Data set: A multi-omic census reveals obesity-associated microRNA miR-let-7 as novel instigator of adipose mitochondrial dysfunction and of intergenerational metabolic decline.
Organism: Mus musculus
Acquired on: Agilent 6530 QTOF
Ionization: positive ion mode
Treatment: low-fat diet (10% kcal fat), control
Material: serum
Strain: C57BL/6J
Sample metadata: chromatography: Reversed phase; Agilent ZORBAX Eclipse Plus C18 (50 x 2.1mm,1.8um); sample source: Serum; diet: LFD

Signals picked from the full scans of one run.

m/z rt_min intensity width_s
488.655 0.95 1.3e3 4
506.627 0.95 1.3e3 4
376.733 0.95 1.2e3 3
390.710 0.95 1.2e3 7
448.667 0.95 1.2e3 4
492.649 0.95 1.2e3 4
212.841 0.95 1.1e3 4
844.593 0.95 1.1e3 4
84.045 0.95 1.1e3 2
498.839 0.95 1.0e3 4
860.559 0.95 9.7e2 3
782.442 0.95 9.3e2 4
784.442 0.95 8.9e2 4
848.579 0.95 7.8e2 2
784.634 0.95 7.5e2 5
378.925 0.96 4.2e3 7
148.004 0.96 4.0e3 9
185.035 0.96 3.9e3 2
177.133 0.96 3.6e3 2
221.027 0.96 3.3e3 2
263.010 0.96 3.0e3 3
372.739 0.96 2.5e3 4
127.039 0.96 2.4e3 2
258.820 0.96 2.4e3 5
159.077 0.96 2.2e3 2
314.780 0.96 2.1e3 9
214.058 0.96 2.0e3 4
97.029 0.96 1.9e3 2
200.859 0.96 1.8e3 8
102.057 0.96 1.6e3 2
388.712 0.96 1.4e3 3
846.587 0.96 1.4e3 2
490.654 0.96 1.2e3 9
612.755 0.96 1.2e3 3
330.754 0.96 1.1e3 9
60.081 0.96 1.1e3 3
550.609 0.96 1.0e3 5
564.586 0.96 9.5e2 4
780.446 0.96 9.3e2 4
285.904 0.96 9.0e2 7
328.757 0.96 9.0e2 3
98.984 0.96 8.6e2 2
904.550 0.96 8.4e2 4
343.862 0.96 8.2e2 4
902.547 0.96 7.9e2 3
185.962 0.96 7.8e2 3
786.635 0.96 7.7e2 3
101.071 0.96 7.5e2 1
788.628 0.96 7.3e2 3
85.030 0.97 2.4e3 2
292.199 0.97 2.2e3 5
163.059 0.97 1.9e3 2
126.022 0.97 1.8e3 2
323.007 0.97 1.7e3 3
370.743 0.97 1.5e3 8
285.901 0.97 1.5e3 4
212.839 0.97 1.4e3 7
668.715 0.97 1.1e3 4
441.076 0.97 9.9e2 2
69.034 0.97 9.3e2 3
552.799 0.97 7.7e2 5
386.713 0.97 7.6e2 3
566.579 0.97 7.4e2 1
394.904 0.97 7.3e2 3
245.075 0.97 3.9e3 4
220.063 0.97 1.6e3 4
74.060 0.97 1.4e3 2
112.896 0.97 1.4e3 11
380.930 0.97 1.4e3 3
320.130 0.97 1.3e3 2
332.751 0.97 1.2e3 7
408.009 0.97 1.0e3 2
672.709 0.97 8.7e2 3
512.812 0.97 8.4e2 8
562.587 0.97 8.4e2 4
350.048 0.97 7.3e2 4
103.041 0.98 1.9e3 7
125.021 0.98 1.6e3 3
137.071 0.98 1.3e3 2
428.696 0.98 9.3e2 4
134.117 0.98 9.2e2 3
550.805 0.98 8.8e2 4
185.958 0.98 8.7e2 9
107.965 0.98 7.1e2 3
200.069 0.98 3.6e3 3
76.076 0.98 1.8e3 2
323.217 0.98 1.5e3 2
163.216 0.98 9.6e2 2
546.614 0.98 7.5e2 4
842.586 0.98 7.0e2 7
157.096 0.99 1.8e3 2
263.080 0.99 1.6e3 4
316.111 0.99 1.3e3 2
102.090 0.99 1.2e3 5
227.944 0.99 7.8e2 5
427.094 0.99 3.6e3 4
301.174 0.99 2.3e3 3
493.037 0.99 1.5e3 4
186.075 0.99 1.4e3 3
572.978 0.99 9.3e2 4
78.067 0.99 8.9e2 2
122.067 1.00 2.8e3 2
320.229 1.00 1.7e3 2
315.164 1.00 1.7e3 2
212.017 1.00 1.3e3 3
515.025 1.00 1.2e3 4
214.835 1.00 1.1e3 8
446.670 1.00 9.5e2 4
261.010 1.00 3.8e3 5
176.041 1.00 3.0e3 3
449.078 1.00 2.2e3 4
471.056 1.00 1.7e3 3
207.142 1.00 1.0e3 3
238.987 1.00 8.8e2 2
298.100 1.00 7.9e2 3
334.940 1.00 7.6e2 5
90.056 1.01 4.0e3 3
285.129 1.01 2.1e3 2
130.085 1.01 1.9e3 8
432.700 1.01 1.1e3 2
365.105 1.01 1.1e3 6
291.958 1.01 1.1e3 2
58.066 1.01 8.8e2 3
334.121 1.01 7.7e2 2
192.020 1.01 7.3e2 2
115.038 1.01 2.0e3 4
185.041 1.01 1.2e3 16
207.145 1.01 1.0e3 4
104.070 1.02 2.5e3 3
181.020 1.02 1.4e3 3
264.149 1.02 1.2e3 2
276.119 1.02 1.2e3 3
285.975 1.02 7.8e2 3
244.079 1.03 1.4e3 4
206.044 1.03 1.1e3 3
160.033 1.03 1.0e3 2
274.790 1.03 7.3e2 9
209.018 1.03 1.4e3 4
221.031 1.03 1.3e3 4
173.041 1.03 1.3e3 4
312.783 1.03 1.2e3 5
357.250 1.03 9.7e2 7
228.022 1.03 8.4e2 2
273.049 1.04 2.2e3 4
316.780 1.04 1.1e3 5
380.214 1.04 1.1e3 3
396.210 1.04 1.1e3 2
448.664 1.04 1.0e3 2
98.060 1.04 8.4e2 3
144.065 1.05 3.7e3 3
144.098 1.05 1.6e3 3
180.897 1.05 1.5e3 2
367.127 1.05 1.2e3 4
247.129 1.05 9.2e2 5
506.631 1.05 7.9e2 2
296.813 1.05 7.7e2 3
460.901 1.05 7.2e2 6
548.617 1.05 7.2e2 3
158.918 1.05 7.1e2 5
113.024 1.05 6.9e2 2
265.139 1.05 3.8e3 3
366.221 1.05 2.8e3 2
129.078 1.05 2.0e3 3
344.982 1.05 1.3e3 6
270.800 1.05 8.7e2 3
518.855 1.05 8.5e2 4
510.815 1.05 8.1e2 3
398.756 1.05 8.1e2 6
578.815 1.05 7.7e2 5
141.066 1.06 3.2e3 4
206.894 1.06 1.7e3 9
347.023 1.06 1.4e3 3
312.786 1.06 1.0e3 3
211.101 1.06 8.7e2 2
458.713 1.06 7.6e2 4
180.124 1.06 3.9e3 4
155.055 1.06 2.9e3 3
222.881 1.06 2.8e3 7
280.842 1.06 1.9e3 6
188.126 1.06 1.7e3 2
117.108 1.06 1.1e3 2
221.030 1.06 1.0e3 4
369.007 1.06 9.9e2 4
178.117 1.06 7.6e2 2
238.857 1.06 7.4e2 8
396.761 1.06 7.3e2 3
508.813 1.06 7.2e2 3
180.122 1.07 3.7e3 3
282.838 1.07 1.4e3 2
247.023 1.07 1.3e3 3
231.132 1.07 1.1e3 3
186.073 1.07 8.8e2 2
456.709 1.07 8.2e2 1
81.022 1.07 7.0e2 5
120.987 1.08 1.9e3 2
402.941 1.08 1.7e3 7
113.021 1.08 1.0e3 2
224.876 1.08 9.9e2 8
520.855 1.08 9.4e2 6
115.040 1.08 8.1e2 2
200.863 1.08 7.7e2 3
404.942 1.08 7.2e2 7
150.112 1.08 2.8e3 3
259.093 1.08 1.6e3 4
119.018 1.08 1.2e3 3
180.894 1.09 1.8e3 4
130.119 1.09 1.0e3 2
127.043 1.09 7.8e2 4
148.093 1.09 1.8e3 4
531.932 1.09 1.1e3 2
176.107 1.10 4.2e3 2
511.985 1.10 2.8e3 3
156.073 1.10 2.1e3 6
414.018 1.10 1.5e3 3
465.969 1.10 1.5e3 2
271.039 1.10 1.3e3 10
565.909 1.10 1.2e3 2
567.909 1.10 1.0e3 3
471.978 1.10 1.0e3 3
134.116 1.10 9.5e2 3
707.822 1.10 7.9e2 3
645.858 1.10 7.5e2 2
959.962 1.10 7.4e2 9
507.952 1.10 2.8e3 3
572.096 1.10 2.1e3 3
509.953 1.10 2.1e3 3
739.096 1.10 2.1e3 2
761.078 1.10 1.7e3 3
142.047 1.10 1.2e3 3
591.923 1.10 1.1e3 2
529.935 1.10 1.1e3 3
819.036 1.10 9.8e2 2
695.135 1.10 9.5e2 3
625.866 1.10 9.3e2 2
217.118 1.10 8.0e2 4
212.103 1.11 3.7e3 4
169.060 1.11 3.1e3 5
490.003 1.11 1.7e3 4
717.116 1.11 1.6e3 3
533.964 1.11 1.6e3 4
230.124 1.11 9.5e2 6
484.277 1.11 7.8e2 3
165.012 1.11 2.2e3 3
208.890 1.11 1.0e3 5
460.021 1.11 8.1e2 3
90.977 1.12 3.6e3 7
107.089 1.12 1.4e3 7
170.089 1.12 1.1e3 5
106.951 1.12 7.7e2 3
350.073 1.13 1.0e3 4
206.897 1.13 9.3e2 2
468.004 1.13 7.7e2 4
487.178 1.13 3.0e3 2
282.049 1.13 2.3e3 2
349.167 1.13 2.2e3 4
357.154 1.13 1.9e3 2
247.165 1.13 1.6e3 3
106.170 1.13 1.2e3 7
280.839 1.13 1.2e3 2
468.012 1.13 1.1e3 3
375.160 1.13 9.0e2 3
156.077 1.14 1.8e3 3
174.086 1.14 1.8e3 2
158.914 1.14 1.2e3 4
166.087 1.14 7.0e2 3
172.956 1.14 9.4e2 3
221.025 1.14 8.0e2 4
174.148 1.15 3.3e3 2
196.097 1.15 1.9e3 2
191.045 1.15 1.1e3 4
570.019 1.15 1.0e3 3
265.017 1.15 8.5e2 4
192.033 1.15 3.0e3 4
236.998 1.15 1.7e3 2
393.023 1.15 1.6e3 3
137.052 1.15 9.0e2 5
375.056 1.15 8.9e2 4
182.984 1.15 8.8e2 3
548.039 1.15 7.6e2 3
126.022 1.16 1.6e3 2
157.010 1.16 1.6e3 3
64.104 1.16 1.3e3 5
381.040 1.16 1.3e3 4
274.911 1.16 1.2e3 4
375.049 1.16 1.1e3 3
125.985 1.16 9.1e2 5
588.092 1.16 8.4e2 5
163.057 1.16 7.3e2 5
408.027 1.16 4.2e3 4
371.038 1.16 3.0e3 3
194.969 1.16 2.1e3 3
298.946 1.16 1.6e3 3
152.057 1.16 1.6e3 4
356.979 1.16 1.4e3 2
215.017 1.16 1.4e3 7
216.948 1.16 1.3e3 2
430.009 1.16 1.2e3 6
190.947 1.16 1.1e3 4
274.915 1.16 1.1e3 4
527.977 1.16 9.1e2 4
350.064 1.16 8.8e2 3
248.907 1.16 7.9e2 2
334.995 1.17 1.6e3 3
320.940 1.17 1.5e3 3
158.004 1.17 1.3e3 6
148.961 1.17 1.3e3 2
150.997 1.17 1.1e3 3
505.998 1.17 1.1e3 5
106.050 1.17 8.8e2 7
380.095 1.17 8.3e2 2
512.976 1.17 7.4e2 2
101.061 1.17 2.4e3 3
169.057 1.17 2.4e3 3
161.239 1.17 1.8e3 3
943.989 1.17 1.4e3 29
586.013 1.17 1.0e3 3
465.987 1.17 8.8e2 4
198.861 1.18 8.6e2 7
193.095 1.18 7.2e2 3
186.086 1.19 2.8e3 5
217.136 1.19 1.8e3 3
205.058 1.19 7.0e2 6
222.883 1.19 1.2e3 5
241.081 1.19 1.1e3 3
219.097 1.20 3.7e3 4
189.124 1.20 3.0e3 3
211.105 1.20 1.5e3 2
384.118 1.20 7.2e2 5
187.051 1.20 1.2e3 3
243.100 1.20 8.6e2 3
303.977 1.20 8.5e2 2
279.968 1.20 8.1e2 3
169.060 1.21 2.3e3 5
55.055 1.21 2.0e3 3
301.109 1.21 2.0e3 1
337.921 1.21 8.3e2 3
320.131 1.21 7.8e2 2
277.968 1.21 1.4e3 3
121.172 1.21 1.2e3 3
222.007 1.21 9.7e2 2
400.070 1.21 8.7e2 4
178.022 1.21 8.3e2 4
146.094 1.22 3.4e3 1
170.039 1.22 1.5e3 2
251.159 1.22 1.5e3 4
176.120 1.22 9.7e2 3
174.109 1.22 8.0e2 2
136.054 1.22 1.3e3 8
154.059 1.22 1.1e3 5
263.075 1.22 7.9e2 3
261.012 1.22 7.4e2 6
124.037 1.22 7.3e2 3
74.024 1.23 1.6e3 2
245.078 1.23 1.3e3 4
323.010 1.23 9.8e2 4
206.965 1.23 9.4e2 2
289.043 1.23 9.3e2 4
336.126 1.24 1.2e3 5
177.025 1.24 2.7e3 5
164.092 1.24 1.7e3 3
249.152 1.24 1.2e3 3
138.904 1.24 9.0e2 3
289.137 1.25 2.1e3 3
212.977 1.25 1.5e3 4
88.076 1.25 8.4e2 3
270.938 1.25 7.2e2 2
226.082 1.25 6.9e2 3
90.056 1.25 3.8e3 3
203.135 1.25 3.1e3 3
441.112 1.25 2.6e3 3
318.965 1.25 1.1e3 2
276.014 1.25 8.9e2 3
117.072 1.25 8.5e2 3
196.867 1.25 8.1e2 6
324.101 1.26 2.4e3 4
171.018 1.26 1.2e3 5
382.060 1.26 7.6e2 5
485.074 1.26 7.0e2 3
234.983 1.26 8.5e2 3
127.039 1.26 8.1e2 11
149.099 1.27 1.6e3 2
345.177 1.27 1.5e3 3
359.165 1.27 1.2e3 3
86.096 1.27 3.4e3 2
341.157 1.27 2.4e3 3
197.098 1.27 1.5e3 3
266.053 1.27 1.1e3 2
357.209 1.27 9.2e2 4
100.076 1.28 3.3e3 6
113.051 1.28 9.8e2 2
203.208 1.28 7.0e2 4
189.088 1.29 2.8e3 3
225.035 1.29 1.9e3 2
126.020 1.29 1.5e3 7
224.128 1.29 1.1e3 6
314.124 1.29 9.5e2 3
105.044 1.29 8.8e2 6
271.041 1.29 7.9e2 9
126.047 1.29 7.7e2 3
333.178 1.29 7.6e2 3
